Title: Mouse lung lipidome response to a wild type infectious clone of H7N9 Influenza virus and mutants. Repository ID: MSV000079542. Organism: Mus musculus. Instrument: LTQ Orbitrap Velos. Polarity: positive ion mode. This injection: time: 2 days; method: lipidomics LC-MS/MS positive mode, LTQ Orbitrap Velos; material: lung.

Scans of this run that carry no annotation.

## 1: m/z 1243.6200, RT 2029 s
(1226.6559,5.9)
(1225.8870,18.8)
(1158.8304,9.2)
(958.4127,5.5)
(752.3105,6.3)
(740.7155,15.4)
(623.3642,84.9)
(622.4671,93.7)
(621.4147,100.0)
(592.4117,5.7)
(510.2884,5.5)
(496.5689,7.8)
(354.2667,10.1)
(281.1410,10.4)

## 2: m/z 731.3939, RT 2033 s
(714.5901,15.2)
(713.4636,100.0)
(697.2284,14.7)
(687.3966,20.8)
(671.5171,34.3)
(668.3864,12.3)
(646.2074,26.1)
(633.6291,20.9)
(621.4917,38.7)
(595.9021,15.1)
(590.7238,20.6)
(573.4755,12.0)
(371.1532,11.1)
(183.9803,74.7)

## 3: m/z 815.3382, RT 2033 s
(196.0392,6.2)
(195.0361,36.2)
(185.0768,4.3)
(184.0734,100.0)
(116.9682,16.9)

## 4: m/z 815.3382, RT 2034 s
(798.6543,27.1)
(797.5977,13.5)
(631.5913,76.5)
(630.5750,20.7)
(629.5939,6.0)
(337.1789,6.8)
(195.9215,22.2)
(194.9477,100.0)
(184.0189,24.4)

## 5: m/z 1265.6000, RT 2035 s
(645.2852,57.4)
(644.2948,100.0)
(643.3000,54.5)

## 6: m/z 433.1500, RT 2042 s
(433.1544,100.0)
(377.0921,10.8)
(321.0294,5.4)
(279.1149,2.3)
(244.9979,10.7)
(223.0522,1.9)
(215.1432,1.3)
(189.1639,1.1)
(163.0157,0.6)
(147.1171,4.1)
(98.9844,1.6)

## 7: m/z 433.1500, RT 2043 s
(377.0330,100.0)
(321.0125,29.0)
(279.0823,20.9)
(244.9513,10.9)
(223.0099,6.2)
(215.0859,6.5)

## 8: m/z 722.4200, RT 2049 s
(623.3131,4.6)
(184.0732,11.8)
(101.1155,27.3)
(100.1122,100.0)

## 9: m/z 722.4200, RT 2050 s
(705.5417,16.8)
(704.6023,16.7)
(677.6099,6.8)
(659.5691,5.8)
(624.4691,4.8)
(623.3235,100.0)
(622.3499,26.0)
(621.3702,8.6)
(579.6342,5.7)
(496.4513,47.4)
(478.4135,14.5)
(468.4483,8.3)
(450.3409,5.6)
(184.0032,15.5)

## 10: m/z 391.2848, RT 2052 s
(373.4099,5.7)
(279.1223,96.8)
(261.0562,20.2)
(167.0193,23.5)
(148.9851,100.0)
(113.1114,32.8)

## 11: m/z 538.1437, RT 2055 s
(417.0356,84.5)
(361.0258,23.8)
(346.9752,27.7)
(301.0596,100.0)
(300.0623,37.3)
(299.0623,77.4)
(283.0487,83.1)
(282.0519,30.4)
(281.0515,59.6)
(221.0841,19.0)
(167.0556,18.8)
(151.0419,22.4)
(149.0451,90.4)
(104.1072,41.4)

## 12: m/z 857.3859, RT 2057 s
(839.6047,25.1)
(813.7759,5.0)
(801.5165,58.3)
(797.5746,4.7)
(770.6293,100.0)
(769.5389,10.9)
(672.6183,17.7)
(671.7374,6.4)
(521.2009,4.6)
(503.1838,6.8)
(479.3023,4.5)

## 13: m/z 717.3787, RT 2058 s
(705.5081,30.2)
(700.4187,34.6)
(699.5137,77.4)
(681.4342,20.3)
(673.7523,26.3)
(672.8420,32.7)
(659.4679,49.4)
(657.5692,82.4)
(629.4683,20.9)
(619.6012,100.0)
(616.3341,24.3)
(576.4467,21.2)
(569.2900,19.5)
(525.3828,20.6)

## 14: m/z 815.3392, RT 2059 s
(195.0360,62.1)
(185.0770,6.5)
(184.0733,100.0)
(116.9682,21.2)

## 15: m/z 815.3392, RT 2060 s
(797.6667,13.6)
(796.6340,19.5)
(630.6462,100.0)
(629.6124,36.1)
(628.5825,4.2)
(595.4946,5.2)
(594.4671,10.7)
(461.1879,6.6)
(194.9239,82.5)
(184.0609,14.7)

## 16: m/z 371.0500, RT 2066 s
(355.0929,41.8)
(353.1906,17.4)
(329.0179,100.0)
(311.0055,13.5)
(294.9967,8.1)
(259.1480,63.2)
(241.1082,16.4)
(194.9963,22.1)
(147.0345,17.1)
(128.9913,17.9)

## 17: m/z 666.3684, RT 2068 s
(621.3105,100.0)
(565.2480,12.1)
(509.1848,39.0)
(453.1231,8.6)
(433.1544,5.9)
(335.1771,10.4)
(279.1147,9.0)
(271.2057,6.5)
(223.0518,4.2)

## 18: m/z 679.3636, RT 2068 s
(661.5606,100.0)
(660.2430,59.1)
(644.6764,27.7)
(643.4339,37.3)
(634.1304,39.9)
(633.3204,32.9)
(621.3143,32.9)
(619.3853,52.0)
(616.2887,28.6)
(605.2487,29.6)
(594.1541,50.1)
(487.3555,31.9)
(407.1902,37.4)
(300.7407,44.6)

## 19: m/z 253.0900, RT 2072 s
(236.1089,6.1)
(235.1633,100.0)
(225.2338,8.1)
(217.1957,18.9)
(211.0006,73.9)
(207.2180,14.2)
(197.1072,7.6)
(195.0092,55.5)
(193.0947,9.8)
(183.1523,5.4)
(177.1241,7.0)
(175.0991,5.5)
(169.0737,6.4)
(59.0873,32.3)

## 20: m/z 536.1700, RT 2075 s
(503.1082,6.4)
(415.0369,58.9)
(359.0286,15.3)
(344.9764,15.8)
(341.0179,11.1)
(326.9651,4.9)
(299.0620,100.0)
(281.0513,80.5)
(239.0950,6.1)
(223.0634,9.8)
(221.0845,11.5)
(167.0553,10.4)
(149.0449,47.7)

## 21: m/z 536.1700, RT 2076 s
(519.0948,100.0)
(503.1008,38.0)
(491.3314,4.1)
(280.9940,24.2)

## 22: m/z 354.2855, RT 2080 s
(337.2133,32.0)
(336.3389,8.7)
(266.9761,11.2)
(175.0942,69.8)
(103.0432,100.0)

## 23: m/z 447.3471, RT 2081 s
(431.0692,74.8)
(430.2561,5.3)
(429.3456,22.9)
(402.2990,4.9)
(391.1950,11.6)
(386.9438,4.1)
(307.2414,32.3)
(289.0670,100.0)
(149.0177,7.6)
(141.0951,81.8)

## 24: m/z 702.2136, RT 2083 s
(685.4993,19.3)
(684.3784,33.4)
(667.1280,100.0)
(642.4865,7.1)
(561.5001,8.9)
(463.0253,11.0)
(445.0669,95.3)
(429.1012,75.6)
(371.0144,66.2)
(355.1095,22.3)
(314.7234,8.1)
(296.9965,19.8)
(280.9833,20.9)
(222.9405,22.5)

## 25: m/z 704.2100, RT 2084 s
(686.6535,18.5)
(685.9545,12.1)
(669.1235,100.0)
(519.3912,11.0)
(447.1186,36.8)
(446.3378,18.0)
(445.0682,23.5)
(431.1398,40.1)
(430.2194,11.7)
(429.1840,12.2)
(373.1393,26.0)
(371.0695,26.0)
(357.1078,16.9)
(184.1680,18.1)

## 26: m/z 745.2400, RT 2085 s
(736.4558,20.0)
(727.9138,100.0)
(726.9248,42.4)
(709.4529,16.5)
(699.6371,16.5)
(686.8088,27.9)
(685.3344,30.5)
(660.5460,31.1)
(647.5955,21.1)
(641.7954,19.7)
(623.9246,18.3)
(573.5016,19.4)
(360.3034,33.1)
(183.9921,79.2)

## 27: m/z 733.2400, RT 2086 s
(670.0044,100.0)
(448.0603,92.1)
(447.0645,72.6)
(446.0587,48.2)
(445.1027,27.2)
(432.0377,81.8)
(431.0639,85.0)
(430.0882,56.2)
(429.0956,28.8)
(374.0624,41.3)
(373.0347,58.9)
(372.0243,41.7)
(356.0093,27.6)
(183.9949,78.1)

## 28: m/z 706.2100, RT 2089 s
(688.7330,32.9)
(671.1086,100.0)
(661.5883,22.0)
(531.5281,10.5)
(449.2111,30.2)
(448.2161,12.8)
(447.2140,29.7)
(433.1477,32.9)
(432.0679,23.0)
(431.1461,19.7)
(374.1137,10.6)
(372.2514,14.9)
(343.3337,12.0)
(184.0519,91.8)

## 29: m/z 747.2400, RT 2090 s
(730.5413,7.2)
(729.5558,23.4)
(728.6022,14.1)
(688.6354,6.5)
(659.4288,7.7)
(649.5858,14.5)
(606.5962,6.4)
(543.4249,4.1)
(463.3610,5.6)
(340.3607,5.2)
(184.0138,100.0)

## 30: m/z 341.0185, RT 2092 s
(326.0209,21.7)
(324.9310,50.9)
(324.2857,13.8)
(323.2822,100.0)
(322.3228,15.2)
(306.3480,4.7)
(305.3810,45.0)
(299.2718,8.6)
(298.3019,4.1)
(296.1497,4.3)
(295.2596,4.5)
(285.2142,7.4)
(281.1494,18.8)
(267.1664,8.6)

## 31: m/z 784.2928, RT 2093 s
(767.5898,15.3)
(766.5947,71.6)
(765.6036,25.2)
(725.6469,14.3)
(697.6246,19.5)
(643.5901,74.1)
(599.5287,100.0)
(577.5963,17.1)
(474.2572,12.2)
(473.3218,27.1)
(421.2268,62.6)
(364.2208,23.4)
(207.9743,21.4)
(184.0415,57.0)

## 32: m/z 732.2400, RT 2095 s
(669.1111,73.6)
(652.9879,17.5)
(447.1349,91.1)
(446.2515,37.9)
(445.0934,46.9)
(431.1284,100.0)
(430.1460,34.7)
(429.1159,42.5)
(373.0784,60.4)
(372.1642,20.8)
(371.0964,36.3)
(357.0895,25.6)
(355.1075,32.0)
(297.1213,15.6)

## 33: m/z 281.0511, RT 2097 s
(264.2960,4.9)
(263.2041,100.0)
(253.2060,4.6)
(245.2885,21.5)
(239.0789,5.5)
(235.1650,12.5)
(225.2614,8.6)
(223.1289,9.2)
(221.1006,73.9)
(207.2351,4.0)
(193.0275,6.1)
(169.1243,4.3)
(123.0885,4.4)
(105.0557,4.4)

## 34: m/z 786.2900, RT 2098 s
(768.5968,27.5)
(767.7445,12.1)
(742.3665,6.3)
(728.6124,7.6)
(726.5750,14.1)
(725.5437,6.8)
(688.6509,8.6)
(645.6069,10.2)
(644.5439,7.5)
(601.5029,100.0)
(579.7432,7.7)
(505.4616,10.7)
(422.3388,7.6)
(184.0412,23.5)

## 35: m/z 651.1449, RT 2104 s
(633.5432,100.0)
(632.8037,60.0)
(606.5551,35.0)
(605.5324,28.5)
(595.3031,78.0)
(593.4881,33.3)
(591.1503,34.8)
(563.7140,17.0)
(519.2745,16.2)
(463.1447,13.1)
(445.3077,15.6)
(355.1220,14.8)
(341.2845,30.4)
(281.1808,15.4)

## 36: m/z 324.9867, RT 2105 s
(308.2350,6.8)
(307.2120,100.0)
(306.3730,17.8)
(289.2334,13.3)
(283.1514,15.1)
(280.1521,9.3)
(279.2036,42.5)
(267.2012,16.7)
(266.3220,5.6)
(265.2165,11.6)
(261.2239,6.0)
(251.1720,12.0)
(139.0860,5.5)
(123.1164,5.8)

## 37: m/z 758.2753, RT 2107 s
(415.0367,7.8)
(359.0291,9.9)
(355.0704,6.0)
(341.0180,6.2)
(299.0620,13.4)
(281.0516,10.9)
(225.0430,4.9)
(221.0849,5.7)
(184.0734,100.0)
(149.0450,10.3)

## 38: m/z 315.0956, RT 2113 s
(298.9040,7.5)
(298.1638,31.5)
(297.2652,100.0)
(274.1396,9.7)
(273.2621,12.1)
(270.1195,62.9)
(269.1585,23.2)
(258.2798,24.7)
(256.1140,20.0)
(255.1301,27.7)
(241.0847,37.5)
(203.1167,10.3)
(199.0937,9.3)
(187.0588,15.8)

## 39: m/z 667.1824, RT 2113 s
(623.3163,100.0)
(622.3138,8.6)
(566.2480,4.7)
(511.1893,20.7)
(510.1891,11.3)
(455.1300,4.5)
(284.3417,4.6)
(184.0728,4.1)

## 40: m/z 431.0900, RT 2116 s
(361.0266,100.0)
(360.0295,22.3)
(359.0290,19.3)
(343.0162,64.8)
(342.0187,14.8)
(341.0181,11.8)
(326.9843,11.6)
(210.9503,6.2)
(208.9533,10.8)
(167.0556,10.4)
(151.0418,17.2)
(150.0438,7.0)
(149.0451,46.5)
(98.9844,68.0)

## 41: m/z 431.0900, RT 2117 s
(343.8610,5.0)
(343.0311,100.0)
(342.0359,16.9)
(341.0204,16.4)
(320.9199,15.0)
(318.9258,6.8)

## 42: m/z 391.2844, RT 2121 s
(373.3809,6.5)
(279.0900,100.0)
(260.9775,24.8)
(166.9866,18.5)
(148.9713,99.4)
(113.0814,34.4)
(71.0890,11.2)

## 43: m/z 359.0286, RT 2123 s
(342.2421,42.1)
(341.3116,88.3)
(323.1873,11.0)
(317.0790,15.7)
(314.2650,100.0)
(313.2886,19.0)
(299.0878,26.5)
(296.2724,25.7)
(295.3076,14.5)
(289.0005,13.9)
(271.0114,47.4)
(270.1479,23.5)
(268.9660,30.2)
(267.1827,11.4)

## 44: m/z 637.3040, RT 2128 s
(637.3051,16.5)
(581.2427,100.0)
(525.1796,43.2)
(469.1179,5.5)
(393.0865,17.2)
(337.0236,7.4)

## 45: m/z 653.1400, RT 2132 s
(644.4586,21.6)
(637.3030,38.1)
(636.4393,64.4)
(635.5426,97.3)
(634.7759,73.0)
(608.7672,30.8)
(597.2823,100.0)
(593.5396,19.5)
(590.5848,31.1)
(589.7114,19.5)
(579.5608,27.9)
(468.4727,23.3)
(447.1693,74.6)
(369.3020,31.0)

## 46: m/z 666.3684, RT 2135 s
(621.3103,100.0)
(565.2475,13.2)
(509.1848,42.4)
(453.1226,7.3)
(433.1536,6.7)
(335.1769,10.1)
(279.1142,9.2)
(271.2058,6.9)
(223.0517,4.6)

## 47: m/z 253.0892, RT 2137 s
(235.7825,4.2)
(235.1304,100.0)
(225.2601,4.3)
(217.2693,11.6)
(211.0566,68.6)
(207.2459,8.2)
(197.1443,6.4)
(194.9980,65.9)
(193.1078,16.0)
(179.1369,5.2)
(169.0632,10.2)
(123.0775,6.4)
(59.0756,22.3)

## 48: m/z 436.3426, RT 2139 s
(324.2322,100.0)
(212.1066,25.2)
(149.0232,20.9)
(100.1123,49.7)
(98.9843,28.0)

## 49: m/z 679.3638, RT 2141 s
(662.6047,49.1)
(661.5933,100.0)
(660.7956,19.8)
(643.1826,24.8)
(634.8486,22.5)
(621.0294,17.8)
(619.4868,59.1)
(605.4960,25.8)
(597.8571,16.4)
(593.7757,16.2)
(581.5925,15.6)
(561.4318,21.9)
(505.2808,17.2)
(361.3411,17.1)

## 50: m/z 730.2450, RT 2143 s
(667.1134,42.5)
(651.1781,7.2)
(519.2247,9.9)
(445.1443,100.0)
(429.1107,79.3)
(371.0871,61.9)
(355.0524,34.4)
(341.0983,7.3)
(297.0862,14.2)
(281.0151,15.7)
(223.0345,16.9)
(207.0272,7.7)

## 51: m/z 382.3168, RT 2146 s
(365.3334,8.8)
(364.3185,25.9)
(346.3282,5.9)
(337.2888,23.3)
(324.3055,5.3)
(322.2325,5.9)
(319.2564,5.2)
(175.0617,59.8)
(103.0303,100.0)

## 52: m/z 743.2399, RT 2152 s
(725.5992,100.0)
(724.4901,17.0)
(684.5509,24.9)
(683.4567,56.6)
(645.5590,27.1)
(603.3965,21.2)
(571.5725,22.0)
(570.3422,28.5)
(549.4990,37.2)
(548.6350,29.7)
(433.3312,43.8)
(431.2115,24.6)
(405.2662,23.0)
(194.9879,37.8)

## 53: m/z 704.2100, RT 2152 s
(687.0651,25.7)
(686.4274,61.9)
(669.3159,100.0)
(668.4404,42.4)
(660.8819,11.9)
(652.2703,12.2)
(644.7424,13.2)
(447.1136,52.6)
(431.1260,46.1)
(430.2093,19.4)
(373.1758,14.2)
(371.1315,13.7)
(357.1846,23.4)
(184.0982,50.2)

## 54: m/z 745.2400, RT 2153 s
(728.4164,28.0)
(727.6609,73.4)
(726.6804,32.9)
(715.5460,14.0)
(703.4921,15.0)
(700.7007,17.6)
(687.4385,14.6)
(686.4821,76.8)
(685.4979,100.0)
(659.8982,16.0)
(624.3688,13.2)
(604.7296,15.8)
(409.3522,12.0)
(183.9840,47.3)

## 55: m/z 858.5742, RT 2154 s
(840.5352,13.4)
(822.5540,6.3)
(772.6057,4.8)
(771.5825,80.4)
(760.7186,8.6)
(673.5720,100.0)
(651.6492,15.2)

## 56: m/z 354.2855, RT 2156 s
(337.2608,34.9)
(336.2923,10.4)
(309.2433,4.3)
(267.0022,7.8)
(175.0568,67.3)
(103.0582,100.0)

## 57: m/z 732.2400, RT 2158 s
(669.1565,46.0)
(447.0824,61.0)
(446.1273,19.3)
(445.1304,25.4)
(431.0339,49.0)
(430.1190,21.0)
(429.0468,25.0)
(373.0598,26.8)
(372.0266,16.1)
(371.1351,29.8)
(357.0156,25.8)
(355.0673,12.6)
(223.0374,10.1)
(183.9672,100.0)

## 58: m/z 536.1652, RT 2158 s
(415.0371,46.8)
(359.0290,16.7)
(344.9765,23.9)
(341.0185,10.0)
(326.9659,6.1)
(299.0622,100.0)
(281.0515,76.8)
(239.0945,5.8)
(223.0636,10.0)
(221.0845,12.7)
(167.0555,12.7)
(149.0450,57.5)
(147.0658,4.8)

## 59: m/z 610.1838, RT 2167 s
(418.9955,6.9)
(415.0373,8.4)
(400.9850,13.3)
(355.0700,100.0)
(344.9765,6.8)
(299.0620,22.9)
(285.0098,36.0)
(281.0514,15.1)
(266.9992,6.4)
(239.0952,13.3)
(221.0844,31.7)
(149.0450,20.2)

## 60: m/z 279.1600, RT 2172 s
(262.2589,4.5)
(261.2422,39.6)
(219.1892,5.2)
(205.0069,100.0)
(167.0911,8.1)
(148.9902,25.0)
